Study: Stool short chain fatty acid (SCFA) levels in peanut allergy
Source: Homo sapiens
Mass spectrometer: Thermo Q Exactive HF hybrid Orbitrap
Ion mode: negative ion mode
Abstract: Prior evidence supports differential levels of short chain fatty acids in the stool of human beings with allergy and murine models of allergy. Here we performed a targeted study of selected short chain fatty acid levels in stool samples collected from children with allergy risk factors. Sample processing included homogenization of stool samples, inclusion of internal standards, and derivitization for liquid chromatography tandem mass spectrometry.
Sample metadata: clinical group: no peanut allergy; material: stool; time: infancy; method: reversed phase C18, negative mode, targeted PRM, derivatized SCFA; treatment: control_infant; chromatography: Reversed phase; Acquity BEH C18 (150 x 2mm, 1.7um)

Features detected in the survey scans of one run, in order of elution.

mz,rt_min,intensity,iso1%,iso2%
172.830,10.65,7.9e3,-,-
443.053,10.65,8.8e3,-,-
330.900,10.65,7.8e3,-,-
174.914,10.65,7.1e3,-,-
261.189,10.65,2.6e4,-,-
236.999,10.66,1.2e4,-,-
174.998,10.66,9.8e3,-,-
212.997,10.66,9.3e3,-,-
236.979,10.66,8.9e3,-,-
463.039,10.66,8.0e3,-,-
153.868,10.66,7.4e3,-,-
319.080,10.66,1.0e4,-,-
413.042,10.66,7.7e3,-,-
203.013,10.67,9.0e3,-,-
352.988,10.67,1.0e4,-,-
254.990,10.67,7.6e3,-,-
323.034,10.68,9.6e3,-,-
164.928,10.68,9.6e3,-,-
409.031,10.68,9.1e3,-,-
327.974,10.68,7.7e3,-,-
208.072,10.68,2.0e4,-,-
299.017,10.68,1.0e4,-,-
403.234,10.68,1.0e4,-,-
232.935,10.68,7.5e3,-,-
297.037,10.69,8.8e3,-,-
313.032,10.69,8.8e3,-,-
443.866,10.69,7.3e3,-,-
342.984,10.69,1.3e4,-,-
218.057,10.69,1.3e4,-,-
263.079,10.69,1.1e4,-,-
387.072,10.69,1.1e4,-,-
250.888,10.69,1.1e4,-,-
235.990,10.70,1.6e4,-,-
281.006,10.70,1.4e4,-,-
255.151,10.70,1.3e4,-,-
356.980,10.70,9.3e3,-,-
393.056,10.70,8.3e3,-,-
289.008,10.70,8.3e3,-,-
262.851,10.70,1.1e4,-,-
361.050,10.70,8.7e3,-,-
372.975,10.71,8.7e3,-,-
395.190,10.71,1.4e4,-,-
475.023,10.71,1.1e4,-,-
187.018,10.71,7.7e3,-,-
234.934,10.71,7.6e3,-,-
214.993,10.72,2.5e4,-,-
317.831,10.72,7.8e3,-,-
229.145,10.72,1.6e4,-,-
152.996,10.72,9.8e3,-,-
212.997,10.72,9.0e3,-,-
335.054,10.72,8.6e3,-,-
237.925,10.72,8.2e3,-,-
377.045,10.72,9.5e3,-,-
399.046,10.72,9.0e3,-,-
155.873,10.72,8.8e3,-,-
379.004,10.73,9.0e3,-,-
457.032,10.73,9.0e3,-,-
493.014,10.73,8.2e3,-,-
322.998,10.73,7.6e3,-,-
375.029,10.74,8.2e3,-,-
235.020,10.74,9.4e3,-,-
257.025,10.74,7.5e3,-,-
315.182,10.75,1.3e4,-,-
459.048,10.75,9.5e3,-,-
366.984,10.75,9.0e3,-,-
344.007,10.75,8.3e3,-,-
365.061,10.75,7.7e3,-,-
282.950,10.75,9.7e3,-,-
251.015,10.75,7.8e3,-,-
230.989,10.75,6.9e3,-,-
372.995,10.75,1.8e4,-,-
245.005,10.75,9.8e3,-,-
248.997,10.75,8.9e3,-,-
162.998,10.75,8.2e3,-,-
453.287,10.76,1.1e4,-,-
164.928,10.76,1.0e4,-,-
237.015,10.76,9.3e3,-,-
193.926,10.76,8.3e3,-,-
290.987,10.76,7.5e3,-,-
330.900,10.76,7.5e3,-,-
236.996,10.76,8.0e3,-,-
319.018,10.77,1.2e4,-,-
360.994,10.77,9.9e3,-,-
393.056,10.77,7.3e3,-,-
361.050,10.77,9.3e3,-,-
436.200,10.78,1.4e4,-,-
368.890,10.78,1.1e4,-,-
304.915,10.78,8.4e3,-,-
365.141,10.78,1.1e4,-,-
235.991,10.79,1.7e4,-,-
319.023,10.79,1.1e4,-,-
311.834,10.79,7.9e3,-,-
293.003,10.79,1.0e4,-,-
493.013,10.79,9.9e3,-,-
185.027,10.79,8.8e3,-,-
247.020,10.79,8.7e3,-,-
282.981,10.79,8.6e3,-,-
485.005,10.79,8.4e3,-,-
195.005,10.79,7.6e3,-,-
313.032,10.79,7.2e3,-,-
446.907,10.80,9.4e3,-,-
235.862,10.80,1.7e4,-,-
174.998,10.80,1.1e4,-,-
237.925,10.80,8.8e3,-,-
483.333,10.81,2.0e4,-,-
261.016,10.81,8.3e3,-,-
333.136,10.81,9.4e3,-,-
249.000,10.81,8.6e3,-,-
266.152,10.82,2.7e4,-,-
254.892,10.82,2.1e4,-,-
248.080,10.82,1.2e4,-,-
266.948,10.82,1.2e4,-,-
301.028,10.82,9.2e3,-,-
219.845,10.82,8.9e3,-,-
407.036,10.82,8.1e3,-,-
343.080,10.82,1.4e4,-,-
172.830,10.82,1.4e4,-,-
381.036,10.82,1.1e4,-,-
227.011,10.82,1.1e4,-,-
258.916,10.82,9.8e3,-,-
212.996,10.82,8.6e3,-,-
251.014,10.82,7.5e3,-,-
170.833,10.82,2.6e4,-,-
409.051,10.82,9.0e3,-,-
178.977,10.82,8.9e3,-,-
327.028,10.82,7.8e3,-,-
168.836,10.83,1.9e4,-,-
237.945,10.83,1.9e4,-,-
256.890,10.83,1.8e4,-,-
365.045,10.83,1.2e4,-,-
499.004,10.83,1.1e4,-,-
306.999,10.83,1.0e4,-,-
267.144,10.83,9.9e3,-,-
186.998,10.83,9.8e3,-,-
308.917,10.83,7.5e3,-,-
190.947,10.83,1.1e4,-,-
365.061,10.83,8.1e3,-,-
403.234,10.84,1.2e4,-,-
379.020,10.84,1.1e4,-,-
292.011,10.84,1.0e4,-,-
239.015,10.84,9.8e3,-,-
425.006,10.84,9.0e3,-,-
251.031,10.84,8.4e3,-,-
187.133,10.84,9.8e3,-,-
459.011,10.84,8.4e3,-,-
305.119,10.85,1.4e4,-,-
290.987,10.85,1.0e4,-,-
293.003,10.85,8.1e3,-,-
351.124,10.85,1.8e4,-,-
212.997,10.85,1.0e4,-,-
216.993,10.85,9.6e3,-,-
298.001,10.85,8.6e3,-,-
461.025,10.85,7.9e3,-,-
258.981,10.85,1.1e4,-,-
237.015,10.85,9.3e3,-,-
265.951,10.85,8.8e3,-,-
251.015,10.85,7.9e3,-,-
442.894,10.85,7.5e3,-,-
235.991,10.86,1.8e4,-,-
319.023,10.86,9.5e3,-,-
377.045,10.86,9.2e3,-,-
262.851,10.86,8.1e3,-,-
340.984,10.86,8.1e3,-,-
203.013,10.86,7.4e3,-,-
193.932,10.87,1.2e4,-,-
193.926,10.87,9.1e3,-,-
479.015,10.87,7.6e3,-,-
241.892,10.87,8.0e3,-,-
153.868,10.88,7.8e3,-,-
482.205,10.88,3.0e4,-,-
400.985,10.88,1.1e4,-,-
185.118,10.88,1.0e4,-,-
331.059,10.88,9.5e3,-,-
394.976,10.89,1.4e4,-,-
447.048,10.89,9.8e3,-,-
299.017,10.89,9.3e3,-,-
164.928,10.89,1.0e4,-,-
345.038,10.89,9.0e3,-,-
254.990,10.89,8.9e3,-,-
186.998,10.89,8.6e3,-,-
308.917,10.89,7.9e3,-,-
295.021,10.89,7.1e3,-,-
439.022,10.89,7.1e3,-,-
262.993,10.90,1.3e4,-,-
356.980,10.90,1.1e4,-,-
293.003,10.90,1.0e4,-,-
310.978,10.90,1.0e4,-,-
407.035,10.90,8.8e3,-,-
327.028,10.90,7.9e3,-,-
366.984,10.90,7.7e3,-,-
219.045,10.90,6.7e3,-,-
403.234,10.91,1.5e4,-,-
377.003,10.91,1.2e4,-,-
265.951,10.91,9.8e3,-,-
343.868,10.91,7.9e3,-,-
397.051,10.91,7.6e3,-,-
396.892,10.91,1.2e4,-,-
493.014,10.91,8.2e3,-,-
178.050,10.92,1.0e4,-,-
459.048,10.92,9.8e3,-,-
